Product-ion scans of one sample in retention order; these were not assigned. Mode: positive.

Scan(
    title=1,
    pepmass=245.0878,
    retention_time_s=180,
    peak_list={122.0338: 100, 123.0411: 77, 106.0368: 39, 94.0354: 38, 227.0758: 18, 228.0364: 16, 200.0397: 13, 84.0496: 10, 197.0633: 9, 243.0607: 8, 124.0446: 7, 159.0607: 6, 210.0723: 6, 198.0701: 6, 102.0622: 6, 130.0601: 5}
)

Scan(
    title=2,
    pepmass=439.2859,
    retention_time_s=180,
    peak_list={183.1291: 100, 211.1263: 91, 116.0437: 21, 86.0654: 21, 184.0539: 21, 70.0320: 17, 212.1296: 14, 136.0370: 13, 229.1383: 12, 184.1328: 11, 437.2036: 11, 185.1438: 10, 185.0777: 9, 326.1971: 9, 324.2181: 9, 169.1119: 7, 289.1700: 6, 439.2841: 6, 213.1416: 6, 288.1649: 5, 239.1485: 5, 130.0393: 4, 110.0443: 4}
)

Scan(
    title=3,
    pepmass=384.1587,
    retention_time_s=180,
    peak_list={238.0814: 100, 210.0848: 33, 239.0877: 26, 135.0544: 16, 183.0713: 15, 135.0204: 14, 300.1484: 12, 282.1405: 12, 382.1738: 10, 211.0727: 9, 130.0244: 8, 120.0507: 7, 119.0340: 7, 240.0923: 6, 281.1493: 5, 283.1332: 5, 110.0433: 5, 86.0653: 5, 254.1386: 5, 364.1179: 5, 280.1150: 5, 84.0132: 4, 136.0532: 4, 134.0453: 4, 159.0682: 4, 116.0442: 4, 169.0557: 4, 193.0573: 4}
)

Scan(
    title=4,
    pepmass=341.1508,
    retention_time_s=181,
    peak_list={202.0790: 100, 94.0352: 54, 220.0906: 28, 210.0843: 27, 135.0541: 23, 201.0707: 23, 293.1271: 17, 119.0336: 16, 213.0840: 15, 203.0821: 13, 185.0784: 12, 131.0350: 12, 122.0337: 11, 120.0421: 10, 211.0901: 9, 222.0860: 8, 200.0636: 8, 147.0679: 8, 92.0193: 7, 175.0650: 7, 224.1002: 7, 105.0172: 7, 174.0819: 7, 77.0063: 6, 339.1699: 6, 322.1084: 6, 158.0481: 6, 223.0921: 6, 298.1424: 6, 323.1407: 6, 305.1274: 6, 219.0825: 6, 160.0642: 5, 127.0063: 5, 173.0748: 5, 118.0261: 5}
)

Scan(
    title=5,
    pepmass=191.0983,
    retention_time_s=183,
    peak_list={148.0396: 100, 191.0985: 71, 80.0178: 48, 147.0320: 14, 149.0449: 11, 131.0119: 11, 159.0457: 10, 119.0339: 8, 107.0326: 7, 135.0293: 7, 130.0393: 5, 108.0169: 4}
)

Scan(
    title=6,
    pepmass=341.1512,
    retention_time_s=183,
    peak_list={202.0790: 100, 185.0783: 76, 94.0353: 60, 127.0069: 32, 339.1701: 30, 210.0839: 29, 135.0543: 26, 201.0706: 24, 220.0913: 21, 224.1010: 21, 119.0338: 20, 213.0847: 18, 131.0348: 16, 125.9992: 16, 339.2178: 15, 120.0417: 15, 222.0853: 15, 293.1283: 14, 211.0906: 14, 171.0691: 14, 122.0332: 12, 186.0810: 11, 200.0643: 11, 296.2026: 11, 203.0828: 10, 105.0257: 10, 147.0683: 9, 104.0214: 9, 341.1492: 8, 92.0197: 8, 174.0812: 8, 160.0641: 7, 133.0508: 7, 185.0529: 7, 158.0487: 7, 237.1257: 7}
)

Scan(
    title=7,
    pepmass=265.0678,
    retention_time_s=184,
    peak_list={120.0179: 100, 92.0196: 91, 219.0600: 41, 121.0248: 40, 94.0358: 33, 175.0658: 24, 122.0339: 22, 93.0249: 18, 135.0192: 18, 130.0386: 17, 179.1344: 17, 173.0508: 16, 263.1613: 14, 91.0234: 13, 247.1690: 12, 136.0366: 12, 201.0471: 12, 65.0048: 11, 105.0164: 11, 131.0342: 11, 106.0372: 10, 145.0508: 10, 120.0540: 10, 191.0628: 9, 263.1031: 9, 177.1213: 9, 77.0068: 8, 112.0115: 8, 239.0649: 8, 247.0553: 8, 161.0498: 7, 156.0575: 7, 95.0193: 6, 123.0400: 6, 119.0352: 6, 158.0370: 6}
)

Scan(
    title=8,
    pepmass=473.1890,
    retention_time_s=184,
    peak_list={225.0858: 100, 324.1116: 90, 239.0896: 69, 473.1888: 50, 135.0307: 33, 350.1160: 24, 325.1142: 19, 226.0894: 17, 356.1028: 16, 240.0931: 12, 351.1212: 12, 94.0356: 11, 257.0785: 9, 195.0727: 8, 168.0589: 7, 89.0084: 7, 198.0726: 6, 238.0824: 5}
)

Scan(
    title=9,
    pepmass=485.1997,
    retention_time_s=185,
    peak_list={485.1999: 100, 243.0740: 58, 387.1846: 48, 467.1877: 30, 215.1215: 30, 290.1174: 25, 237.1440: 24, 86.0656: 24, 135.0221: 21, 483.2453: 21, 253.1191: 20, 240.0971: 20, 243.1170: 20, 483.2050: 20, 482.2075: 19, 351.1341: 19, 280.1308: 19, 110.0437: 18, 378.1457: 18, 116.0438: 17, 263.1049: 16, 350.1330: 16, 120.0528: 16, 336.1289: 15, 185.0778: 14, 238.0826: 14, 242.1333: 14, 360.1333: 14, 333.1267: 13, 172.0549: 13, 239.0899: 13, 244.0820: 13, 156.0561: 13, 337.1274: 12, 130.0241: 12, 247.1059: 12}
)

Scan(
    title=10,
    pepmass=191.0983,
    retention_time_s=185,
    peak_list={148.0397: 100, 191.0988: 62, 80.0173: 45, 130.0398: 41, 147.0314: 14, 149.0448: 13, 77.0068: 11, 131.0483: 10, 159.0461: 10, 91.0239: 9, 103.0261: 9, 119.0332: 8, 147.0569: 8, 135.0231: 7, 159.0698: 7, 131.0112: 7, 117.0388: 6, 115.0255: 5, 120.0415: 5, 146.0748: 5, 132.0480: 5, 107.0323: 5, 104.0232: 5, 84.0494: 4, 95.0223: 4, 129.0419: 4, 93.0401: 4}
)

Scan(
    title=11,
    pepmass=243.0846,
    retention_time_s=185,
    peak_list={135.0201: 100, 172.0660: 47, 198.0477: 38, 216.0598: 22, 89.0082: 17, 105.0050: 14, 170.0497: 10, 145.0522: 9, 136.0236: 8, 200.0628: 6, 173.0697: 6, 199.0493: 4}
)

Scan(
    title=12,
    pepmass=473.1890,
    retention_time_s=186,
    peak_list={225.0856: 100, 324.1115: 90, 239.0894: 66, 473.1899: 43, 135.0308: 33, 350.1161: 23, 325.1140: 19, 226.0890: 17, 356.1031: 17, 94.0355: 14, 240.0931: 13, 257.0782: 9, 195.0726: 9, 351.1221: 9, 168.0594: 9, 89.0077: 8, 120.0540: 7, 86.0651: 6, 201.1052: 6, 198.0723: 6, 263.1248: 6, 116.0434: 6, 238.0820: 6, 106.0373: 5, 185.1451: 5, 213.1413: 5, 167.0521: 5, 217.1159: 4, 209.0767: 4, 182.0651: 4}
)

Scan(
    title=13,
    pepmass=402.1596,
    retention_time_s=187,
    peak_list={244.1390: 100, 123.0544: 31, 149.0475: 21, 120.0410: 17, 208.1154: 17, 400.2080: 16, 303.1238: 15, 285.1098: 11, 135.0287: 10, 402.1621: 10, 95.0558: 9, 314.1641: 9, 122.0345: 9, 282.1117: 8, 87.0127: 8, 173.0753: 8, 130.0384: 8, 86.0286: 7, 250.1288: 7, 158.0945: 7, 94.0345: 7, 106.0377: 6, 240.0979: 6, 243.0927: 6, 140.0825: 6, 186.0923: 6, 225.0837: 6, 105.0399: 6, 119.0319: 6, 133.0485: 6, 184.0551: 6, 121.0483: 6, 237.0861: 5, 144.0570: 5, 256.1150: 5, 226.1228: 5}
)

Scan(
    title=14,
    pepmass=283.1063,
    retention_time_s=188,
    peak_list={120.0180: 100, 121.0254: 47, 198.1091: 40, 95.0301: 20, 137.0452: 17, 136.0386: 16, 147.0326: 15, 92.0195: 13, 213.0953: 11, 120.0544: 9, 168.0595: 8, 122.0330: 8, 84.9960: 8, 119.0336: 7, 199.1088: 7, 94.0356: 6, 91.0242: 6, 283.1037: 6, 188.0630: 5, 87.0126: 4, 182.0769: 4, 209.0646: 4}
)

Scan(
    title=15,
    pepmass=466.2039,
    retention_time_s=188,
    peak_list={317.1268: 100, 343.1306: 45, 316.1179: 42, 404.1534: 41, 466.2055: 39, 223.0698: 33, 464.2306: 30, 299.1143: 27, 463.2383: 26, 241.1038: 25, 323.1287: 22, 110.0437: 20, 318.1266: 20, 298.1059: 20, 98.9548: 20, 285.1110: 19, 240.0970: 19, 300.1252: 19, 349.1198: 19, 189.0477: 18, 135.0293: 17, 197.0776: 17, 448.1927: 17, 345.1549: 17, 161.0741: 17, 272.1251: 15, 161.0484: 15, 207.0714: 15, 217.1398: 15, 405.1830: 15, 344.1336: 15, 238.0817: 15, 211.0740: 14, 224.1009: 13, 185.0759: 13, 237.0735: 13}
)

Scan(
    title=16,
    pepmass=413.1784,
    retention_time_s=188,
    peak_list={135.0297: 100, 411.1916: 77, 209.0892: 76, 282.1107: 67, 224.1009: 67, 170.0385: 63, 298.1057: 59, 229.1381: 54, 283.1141: 52, 398.2001: 52, 159.0685: 45, 410.2101: 37, 398.2838: 35, 210.0906: 33, 120.0518: 31, 89.0076: 30, 178.0564: 27, 130.0414: 27, 106.0366: 26, 266.1088: 26, 397.1598: 26, 225.0899: 25, 347.1409: 23, 185.0783: 23, 268.1201: 22, 86.0654: 21, 411.1494: 21, 238.0804: 21, 84.0492: 20, 187.1007: 20, 243.0847: 20, 239.0892: 19, 116.0429: 18, 110.0431: 18, 94.0352: 18, 264.1051: 18}
)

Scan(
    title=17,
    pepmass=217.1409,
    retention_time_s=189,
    peak_list={161.0738: 100, 146.0485: 31, 175.0907: 24, 147.0565: 18, 121.0385: 15, 105.0421: 13, 160.0657: 13, 159.0578: 13, 162.0771: 11, 133.0759: 10, 145.0404: 10, 144.0569: 9, 128.0360: 7, 91.0234: 6, 119.0590: 6, 173.0731: 6, 115.0270: 5, 143.0604: 4, 142.0497: 4, 131.0230: 4}
)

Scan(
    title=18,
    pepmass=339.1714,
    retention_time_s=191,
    peak_list={135.0305: 100, 89.0082: 40, 339.1705: 26, 125.0341: 9, 107.0212: 8, 136.0340: 7, 278.1157: 7, 93.0272: 6, 120.0546: 6, 251.1031: 6, 121.0254: 6, 337.1464: 5}
)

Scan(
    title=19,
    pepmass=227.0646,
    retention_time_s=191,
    peak_list={167.0387: 100, 185.0512: 56, 140.0249: 14, 168.0418: 11, 186.0546: 5}
)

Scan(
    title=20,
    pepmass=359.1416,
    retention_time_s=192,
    peak_list={135.0305: 100, 89.0081: 43, 359.1414: 16, 125.0335: 8, 136.0340: 8, 107.0210: 8, 121.0261: 5}
)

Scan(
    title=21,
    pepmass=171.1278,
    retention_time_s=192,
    peak_list={72.0113: 100, 83.0543: 31, 89.0401: 23, 171.1278: 21, 73.0143: 4, 115.0277: 4}
)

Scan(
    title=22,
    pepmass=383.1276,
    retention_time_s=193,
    peak_list={239.0894: 100, 173.0737: 56, 238.0817: 52, 135.0541: 42, 218.0745: 30, 120.0416: 28, 145.0401: 26, 119.0334: 23, 217.0676: 21, 304.0964: 21, 210.0849: 20, 201.0708: 17, 263.0759: 16, 118.0260: 16, 134.0464: 16, 240.0932: 15, 245.0643: 15, 200.0632: 15, 162.0440: 12, 189.0695: 12, 172.0659: 10, 93.0276: 10, 322.1090: 10, 144.0568: 9, 92.0194: 9, 183.0719: 8, 94.0355: 8, 211.0708: 8, 147.0680: 8, 381.1815: 7, 121.0476: 7, 321.1246: 7, 104.0207: 7, 146.0470: 6, 202.0780: 6, 174.0783: 6}
)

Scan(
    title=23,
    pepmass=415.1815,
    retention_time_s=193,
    peak_list={266.1022: 100, 239.0892: 50, 225.0861: 47, 198.1310: 37, 415.1776: 26, 292.1083: 24, 216.1418: 20, 135.0304: 19, 267.1060: 18, 298.0949: 14, 94.0357: 13, 159.0691: 13, 238.0820: 12, 293.1136: 11, 240.0936: 10, 413.1984: 10, 398.2836: 9, 226.0904: 9, 130.0400: 9, 195.0718: 9, 328.1329: 9, 170.0380: 8, 168.0587: 7, 258.1513: 7, 412.1955: 7, 86.0291: 7, 329.1212: 7, 356.2321: 7, 199.1322: 6, 308.1453: 6, 87.0140: 6, 325.1350: 6, 310.1902: 6, 324.1290: 6, 257.0782: 5, 138.0303: 5}
)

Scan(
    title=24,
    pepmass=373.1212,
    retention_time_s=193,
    peak_list={135.0305: 100, 290.1053: 74, 149.0111: 55, 89.0080: 42, 373.1215: 30, 121.0023: 11, 121.0255: 10, 371.1960: 9, 107.0210: 9, 269.1510: 8, 125.0342: 8, 244.0966: 8, 287.1627: 7, 136.0335: 7, 266.1407: 7, 139.0143: 7, 291.1086: 6, 229.0685: 6, 267.1441: 5, 370.1915: 5, 87.0132: 5, 93.0280: 5, 284.1524: 5, 224.0769: 5}
)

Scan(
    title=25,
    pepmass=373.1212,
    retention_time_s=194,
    peak_list={135.0304: 100, 149.0114: 60, 89.0081: 40, 373.1218: 24, 290.1051: 18, 121.0022: 13, 121.0253: 9, 136.0336: 8, 107.0212: 8, 125.0341: 8, 139.0151: 6, 93.0275: 6, 224.0770: 5, 150.0141: 5}
)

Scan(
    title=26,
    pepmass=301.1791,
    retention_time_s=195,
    peak_list={215.1370: 100, 301.1791: 81, 299.1634: 17, 172.0789: 16, 241.0814: 13, 216.1396: 13, 132.0558: 11, 105.0417: 8, 120.0178: 6, 105.0059: 6, 213.1206: 5, 87.0134: 5}
)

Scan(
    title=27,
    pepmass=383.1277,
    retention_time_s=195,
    peak_list={381.1791: 100, 238.0827: 62, 277.1296: 59, 239.0877: 54, 210.0852: 42, 135.0540: 26, 184.0551: 26, 366.1715: 25, 241.0813: 25, 173.0735: 25, 146.0370: 23, 237.0812: 19, 130.0371: 19, 342.1594: 16, 92.0207: 16, 280.1314: 16, 145.0412: 16, 130.0286: 15, 120.0182: 15, 122.0353: 15, 162.0349: 14, 94.0357: 14, 106.0376: 14, 147.0674: 14, 348.1600: 14, 217.0693: 14, 183.0690: 14, 200.0657: 14, 110.0435: 13, 233.0982: 13, 144.0551: 13, 321.1233: 13, 120.0398: 13, 267.1005: 13, 186.0829: 12, 202.0761: 12}
)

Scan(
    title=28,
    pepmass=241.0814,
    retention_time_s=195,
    peak_list={92.0194: 100, 120.0180: 96, 105.0054: 85, 65.0047: 25, 241.0810: 24, 223.0701: 22, 121.0232: 16, 77.0064: 16, 136.0383: 16, 93.0241: 10, 95.0197: 10, 195.0720: 7, 106.0106: 7, 122.0330: 5, 107.0322: 5, 135.0302: 5, 117.0182: 5}
)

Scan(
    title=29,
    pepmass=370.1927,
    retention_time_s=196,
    peak_list={370.1929: 100, 284.1517: 64, 266.1401: 13, 285.1552: 12, 168.0597: 4, 87.0131: 4}
)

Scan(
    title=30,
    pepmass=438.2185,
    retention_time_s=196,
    peak_list={335.1378: 100, 317.1259: 47, 421.1815: 24, 336.1425: 22, 231.0839: 21, 318.1298: 13, 224.1017: 12, 287.1143: 12, 422.1882: 10, 244.0928: 10, 438.2213: 9, 201.0713: 9, 391.1676: 8, 173.0852: 8, 260.1252: 8, 169.1136: 7, 379.1686: 7, 321.1600: 7, 274.1415: 7, 435.2361: 6, 436.2596: 6, 214.1166: 6, 291.1093: 6, 209.0890: 6, 375.1714: 6, 172.0659: 6, 271.1168: 5, 289.0946: 5, 273.0969: 5, 171.0554: 4, 352.1674: 4, 290.1395: 4, 197.1102: 4, 185.0754: 4, 436.1898: 4}
)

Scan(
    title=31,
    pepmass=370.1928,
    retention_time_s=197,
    peak_list={370.1927: 100, 284.1516: 78, 266.1401: 18, 285.1550: 15, 352.0296: 11, 135.0300: 11, 267.0980: 9, 87.0134: 8, 168.0596: 7, 225.0856: 6, 89.0083: 5, 267.1450: 4, 238.1437: 4}
)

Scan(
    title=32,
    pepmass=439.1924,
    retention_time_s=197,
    peak_list={317.1261: 100, 421.1814: 42, 287.1143: 28, 439.1920: 24, 244.0933: 22, 318.1306: 22, 335.1378: 19, 214.1167: 17, 231.0848: 15, 391.1702: 14, 422.1843: 12, 172.0659: 8, 245.0982: 7, 437.2111: 6, 214.0803: 5, 336.1418: 5, 288.1179: 5, 201.0713: 5, 352.1684: 4, 392.1730: 4, 272.1269: 4}
)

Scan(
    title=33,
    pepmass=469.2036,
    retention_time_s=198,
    peak_list={223.0696: 100, 324.1111: 86, 135.0304: 41, 237.0736: 40, 350.1152: 21, 356.1027: 14, 325.1142: 12, 224.0728: 11, 196.0567: 11, 236.0662: 10, 89.0081: 9, 351.1215: 9, 255.0620: 8, 168.0589: 8, 195.0722: 8, 167.0514: 6, 238.0773: 6, 208.0692: 5, 121.0258: 5, 194.0641: 4}
)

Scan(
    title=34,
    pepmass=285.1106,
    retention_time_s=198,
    peak_list={122.0337: 100, 94.0353: 29, 123.0395: 16, 106.0371: 13, 240.1232: 13, 179.0847: 10, 134.0351: 9, 104.0203: 7, 77.0064: 5, 180.0680: 5, 95.0194: 5, 237.0878: 4}
)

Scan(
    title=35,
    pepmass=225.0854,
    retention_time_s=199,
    peak_list={147.0315: 100, 225.0852: 94, 91.0241: 46, 80.0175: 39, 180.0605: 15, 208.0583: 15, 153.0466: 14, 119.0339: 12, 152.0396: 9, 148.0344: 8, 109.0247: 6, 120.0401: 6, 108.0168: 5}
)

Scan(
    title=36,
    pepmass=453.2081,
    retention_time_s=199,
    peak_list={349.1538: 100, 453.2081: 72, 244.1291: 26, 350.1586: 24, 223.1045: 14, 263.1122: 12, 184.0532: 9, 245.1005: 9, 331.1426: 8, 288.1599: 7, 260.1244: 7, 242.1121: 6, 435.1973: 6, 200.0984: 6, 246.1069: 6, 451.2183: 5, 270.1469: 5, 274.1405: 5, 202.0797: 5, 130.0395: 5, 245.1322: 5, 186.0828: 5, 222.0853: 5, 173.0756: 5, 450.1953: 4, 185.0744: 4, 351.1602: 4, 217.1007: 4, 187.0891: 4}
)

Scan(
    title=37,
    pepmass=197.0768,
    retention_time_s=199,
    peak_list={165.0480: 100, 167.0636: 79, 152.0391: 73, 197.0770: 72, 178.0568: 71, 166.0549: 43, 141.0454: 34, 179.0638: 33, 91.0240: 27, 153.0454: 23, 154.0542: 17, 168.0685: 15, 180.0715: 14, 128.0367: 13, 115.0268: 7, 129.0433: 5, 155.0625: 4}
)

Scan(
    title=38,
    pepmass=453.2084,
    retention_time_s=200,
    peak_list={349.1541: 100, 453.2084: 65, 276.1214: 27, 350.1581: 25, 277.1275: 11, 331.1428: 7, 287.1141: 7, 214.1163: 6, 263.1121: 6, 258.1091: 5, 304.1539: 5, 172.0658: 4}
)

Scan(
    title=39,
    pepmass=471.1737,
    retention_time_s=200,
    peak_list={223.0695: 100, 324.1114: 90, 135.0304: 50, 237.0739: 41, 471.1738: 38, 468.3026: 25, 350.1165: 22, 224.0736: 17, 346.1252: 17, 411.2576: 17, 356.1035: 16, 325.1144: 15, 408.1682: 15, 156.0538: 15, 304.1139: 14, 196.0567: 13, 236.0662: 13, 110.0438: 12, 450.1787: 12, 89.0078: 12, 168.0587: 10, 167.0525: 10, 238.0780: 10, 469.3051: 10, 195.0717: 9, 255.0624: 8, 351.1252: 8, 468.1889: 8, 469.1936: 7, 422.2949: 7, 121.0259: 7, 194.0649: 7, 184.0529: 7, 412.2609: 6, 208.0697: 6, 225.0804: 6}
)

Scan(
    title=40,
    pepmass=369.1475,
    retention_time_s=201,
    peak_list={282.1104: 100, 266.1151: 78, 178.0531: 65, 162.0567: 55, 225.0860: 50, 133.0507: 41, 369.1479: 40, 163.0636: 32, 209.0892: 26, 287.1066: 23, 131.0352: 20, 132.0430: 20, 265.0921: 19, 283.1141: 18, 145.0370: 17, 267.1185: 13, 236.1015: 13, 307.1426: 12, 367.2007: 12, 106.0359: 12, 94.0351: 11, 210.0851: 11, 226.0881: 10, 121.0262: 9, 197.0887: 9, 104.0219: 8, 284.1523: 8, 134.0569: 8, 217.0673: 8, 367.1589: 8, 218.0753: 7, 250.1096: 7, 179.0555: 7, 118.0381: 7, 367.2504: 6, 234.0706: 6}
)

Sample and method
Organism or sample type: Agaricus semotus
MS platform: impact HD
Material: mushroom fruiting body tissue
Setting: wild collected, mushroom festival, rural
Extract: methanol
Study: Mount Pisgah Mushrooms 2019 Samples
